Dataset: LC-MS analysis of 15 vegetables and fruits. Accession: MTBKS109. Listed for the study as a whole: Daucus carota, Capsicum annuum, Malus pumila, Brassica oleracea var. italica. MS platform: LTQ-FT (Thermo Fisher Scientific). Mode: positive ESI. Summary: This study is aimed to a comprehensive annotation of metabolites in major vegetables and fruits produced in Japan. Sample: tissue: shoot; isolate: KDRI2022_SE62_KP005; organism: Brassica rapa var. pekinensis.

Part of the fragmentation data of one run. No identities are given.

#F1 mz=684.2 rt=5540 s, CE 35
strong (>30%): 341.0 429.0
medium (5-30%): 325.0 355.1 358.6
weak (<5%): 267.1

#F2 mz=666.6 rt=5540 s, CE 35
strong (>30%): 500.7 604.2 607.9 609.8 610.4 617.8 648.4
medium (5-30%): 220.0 313.9 534.2 548.6 553.8 581.2 592.1 605.9 620.2 635.7 649.7

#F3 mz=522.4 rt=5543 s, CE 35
strong (>30%): 184.0 504.4

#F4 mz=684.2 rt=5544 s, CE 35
strong (>30%): 341.0 429.1
medium (5-30%): 267.0 325.2 355.1 428.5
weak (<5%): 221.0

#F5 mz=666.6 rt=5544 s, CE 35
strong (>30%): 648.5 649.3
medium (5-30%): 212.0 224.9 431.7 482.8 552.3 554.7 568.4 574.5 576.7 597.0 598.1 604.1 608.9 617.5 630.6 631.3

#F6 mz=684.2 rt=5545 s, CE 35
strong (>30%): 341.1 342.0 428.9 429.9
medium (5-30%): 207.0 250.8 325.1 326.1 355.3 356.2 358.8 625.4 626.4 665.9 667.3
weak (<5%): 490.0

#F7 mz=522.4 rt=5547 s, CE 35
strong (>30%): 184.0 504.4
weak (<5%): 505.3

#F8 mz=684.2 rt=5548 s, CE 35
strong (>30%): 341.1 429.1
medium (5-30%): 325.0 354.9 445.0
weak (<5%): 665.5

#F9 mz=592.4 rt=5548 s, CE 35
strong (>30%): 574.3
weak (<5%): 354.0

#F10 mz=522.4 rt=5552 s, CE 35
strong (>30%): 183.9 504.4
medium (5-30%): 505.2

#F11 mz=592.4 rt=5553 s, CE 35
strong (>30%): 574.3
medium (5-30%): 556.4

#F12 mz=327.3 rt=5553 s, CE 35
strong (>30%): 310.2
medium (5-30%): 214.1 250.3 282.3
weak (<5%): 228.1

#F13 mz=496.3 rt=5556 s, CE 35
strong (>30%): 184.0 478.3

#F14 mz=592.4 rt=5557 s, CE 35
strong (>30%): 573.9 574.5
medium (5-30%): 518.4 556.2
weak (<5%): 184.0 533.3 561.0

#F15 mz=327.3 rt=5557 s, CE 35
strong (>30%): 310.2
medium (5-30%): 250.1 282.3 292.3

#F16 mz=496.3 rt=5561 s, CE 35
strong (>30%): 184.0 478.3

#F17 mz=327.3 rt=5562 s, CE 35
strong (>30%): 310.2
medium (5-30%): 214.1 250.3 282.1 292.3

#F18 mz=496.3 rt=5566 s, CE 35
strong (>30%): 184.0 478.4

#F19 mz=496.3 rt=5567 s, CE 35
strong (>30%): 184.0 479.3
medium (5-30%): 185.0

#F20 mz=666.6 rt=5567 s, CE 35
strong (>30%): 606.3 610.5 617.2 620.3 648.4
medium (5-30%): 242.1 336.3 533.8 539.4 550.2 553.9 564.3 576.6 580.3 599.7 630.7 632.6 657.2

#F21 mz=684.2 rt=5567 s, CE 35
strong (>30%): 341.0 429.0 430.0
medium (5-30%): 267.0 325.0 326.0 342.1 355.1 356.1 358.7 625.3 626.4 667.0
weak (<5%): 251.1 359.7 642.8

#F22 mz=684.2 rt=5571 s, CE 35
strong (>30%): 341.0 429.0
medium (5-30%): 325.1 355.1 358.6
weak (<5%): 266.9

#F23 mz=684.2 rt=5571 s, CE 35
strong (>30%): 341.0 342.0 429.0 430.0
medium (5-30%): 282.1 324.9 326.0 355.1 356.0 359.7 625.5 626.5 667.4
weak (<5%): 221.0 250.8 267.1

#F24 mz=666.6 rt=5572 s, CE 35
strong (>30%): 527.3 554.3 610.5 617.3 620.0 648.5
medium (5-30%): 354.1 373.2 392.3 461.4 528.3 530.8 551.0 577.0 599.2 601.8 634.4 649.1

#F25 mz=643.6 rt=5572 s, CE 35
strong (>30%): 335.4 624.7 625.3 626.3 635.0
medium (5-30%): 321.3 391.3 486.4 507.3 515.2 521.0 545.5 558.8 568.0 569.3 599.8 606.7 612.1

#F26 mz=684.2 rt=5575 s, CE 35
strong (>30%): 341.0 429.0
medium (5-30%): 267.0 325.1 355.0

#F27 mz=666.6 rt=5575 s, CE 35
strong (>30%): 271.4 285.0 311.6 324.4 355.3 368.3 497.7 525.3 537.4 577.4 599.3 609.8 610.4 612.9 628.4 635.2 639.0 648.4

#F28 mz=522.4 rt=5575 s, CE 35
strong (>30%): 184.0 504.4
medium (5-30%): 505.2

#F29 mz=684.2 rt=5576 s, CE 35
strong (>30%): 341.0 342.1 429.0 430.0
medium (5-30%): 325.1 326.0 355.1 356.1 359.8 625.4
weak (<5%): 626.5 666.5 667.2

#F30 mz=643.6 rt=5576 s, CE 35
strong (>30%): 335.4 625.2 626.3
medium (5-30%): 286.3 336.5 346.0 375.3 389.2 413.3 558.3 572.6 585.8 596.9 599.3 606.6 607.4 608.2 611.5

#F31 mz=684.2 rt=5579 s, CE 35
strong (>30%): 341.1 429.1
medium (5-30%): 267.0 325.1 355.1

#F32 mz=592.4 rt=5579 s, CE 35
strong (>30%): 574.3
weak (<5%): 556.5

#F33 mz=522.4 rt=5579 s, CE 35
strong (>30%): 184.0 504.4
medium (5-30%): 505.1

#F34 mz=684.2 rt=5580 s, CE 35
strong (>30%): 341.1 343.0 429.1 430.0 431.0
medium (5-30%): 221.1 267.0 342.0 355.1 357.0 428.4 447.1 626.4 667.1
weak (<5%): 403.0 625.4 654.1

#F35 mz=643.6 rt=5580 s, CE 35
strong (>30%): 501.2 533.4 608.2 625.4
medium (5-30%): 261.1 289.2 372.1 381.3 525.6 539.4 551.2 576.3 582.9 597.1 599.6 605.2 626.4 643.4

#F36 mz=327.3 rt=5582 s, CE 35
strong (>30%): 310.1
medium (5-30%): 250.1 282.2 292.3
weak (<5%): 214.2

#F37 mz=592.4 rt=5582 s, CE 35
strong (>30%): 574.3
medium (5-30%): 556.3

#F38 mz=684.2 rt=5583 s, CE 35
strong (>30%): 341.0 343.1 429.0 430.0 431.0
medium (5-30%): 325.2 325.9 342.1 355.2 356.0 357.1 626.4 667.4
weak (<5%): 251.0 267.1 281.1 327.1

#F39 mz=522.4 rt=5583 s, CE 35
strong (>30%): 184.0 504.5

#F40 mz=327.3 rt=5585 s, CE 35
strong (>30%): 310.2
medium (5-30%): 214.0 228.1 250.3 282.4
weak (<5%): 128.9 292.2

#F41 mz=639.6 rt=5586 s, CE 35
strong (>30%): 389.2 611.6 621.4
medium (5-30%): 287.0 333.7 371.2 387.0 406.5 407.1 477.2 541.4 551.4 565.3 593.2 604.3 607.4 622.6 639.7

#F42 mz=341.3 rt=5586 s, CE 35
strong (>30%): 323.2
medium (5-30%): 173.0 247.3
weak (<5%): 121.0 142.9

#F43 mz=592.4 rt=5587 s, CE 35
strong (>30%): 574.3

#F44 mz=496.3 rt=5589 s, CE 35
strong (>30%): 183.9 478.4

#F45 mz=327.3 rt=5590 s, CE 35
strong (>30%): 310.2
medium (5-30%): 214.1 250.3 282.3
weak (<5%): 292.2

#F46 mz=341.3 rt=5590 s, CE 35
strong (>30%): 323.2
medium (5-30%): 135.0 159.0 173.0 247.2 305.3
weak (<5%): 120.9 143.0

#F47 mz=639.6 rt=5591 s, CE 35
strong (>30%): 389.3 621.4
medium (5-30%): 213.0 231.2 248.8 325.1 327.2 369.2 371.9 387.3 406.8 445.4 477.2 565.5 607.9 611.3 616.3 622.4

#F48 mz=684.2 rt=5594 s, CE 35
strong (>30%): 341.1 342.1 343.0 429.1 430.1 430.9
medium (5-30%): 267.1 269.1 316.4 327.0 355.1 356.0 357.1 360.7 594.2 626.5 667.3 668.5

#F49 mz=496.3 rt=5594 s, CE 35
strong (>30%): 479.3
medium (5-30%): 184.0 185.0

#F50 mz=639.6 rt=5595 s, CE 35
strong (>30%): 389.2 621.3
medium (5-30%): 191.0 205.2 331.1 369.3 371.2 387.1 404.6 406.8 429.7 493.1 529.4 565.2 593.3 604.5 607.4 611.5

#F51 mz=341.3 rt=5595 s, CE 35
strong (>30%): 323.2
medium (5-30%): 173.0 247.1
weak (<5%): 121.0 159.0 295.2 305.3 325.1

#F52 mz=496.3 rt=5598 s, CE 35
strong (>30%): 184.0 478.3

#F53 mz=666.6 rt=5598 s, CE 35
strong (>30%): 610.2 630.4 643.9 648.3
medium (5-30%): 207.1 274.1 353.0 354.2 404.3 423.4 429.4 466.0 512.7 521.5 534.2 571.7 613.0 632.1

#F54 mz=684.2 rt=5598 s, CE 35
strong (>30%): 340.9 342.1 429.0 430.0
medium (5-30%): 267.1 282.1 325.1 355.1 356.0 358.6 445.1
weak (<5%): 326.1 359.7 666.6

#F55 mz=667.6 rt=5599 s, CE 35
strong (>30%): 649.5
medium (5-30%): 279.2 340.7 371.1 429.1 458.5 487.1 501.3 521.2 534.9 539.0 545.5 563.5 569.5 621.4 640.2 650.3 658.3

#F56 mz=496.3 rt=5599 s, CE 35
strong (>30%): 479.4
medium (5-30%): 184.0 185.1 478.5

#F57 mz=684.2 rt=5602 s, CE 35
strong (>30%): 341.0 429.0
medium (5-30%): 267.0 325.0 355.1
weak (<5%): 358.6

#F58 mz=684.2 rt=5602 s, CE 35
strong (>30%): 341.0 429.0 430.0
medium (5-30%): 267.1 325.0 342.1 355.1 356.1 625.5
weak (<5%): 250.9 358.4 667.4

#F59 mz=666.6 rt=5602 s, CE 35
strong (>30%): 293.2 337.2 349.6 422.2 488.2 519.4 554.3 575.9 600.1 610.3 613.4 617.5 621.0 622.2 630.4 635.5 648.8
medium (5-30%): 313.1

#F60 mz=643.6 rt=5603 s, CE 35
strong (>30%): 335.3 569.1 607.4 620.9 625.4
medium (5-30%): 194.4 210.3 243.3 336.4 371.0 399.5 531.0 596.5 597.2 615.3 626.0 626.7 643.6
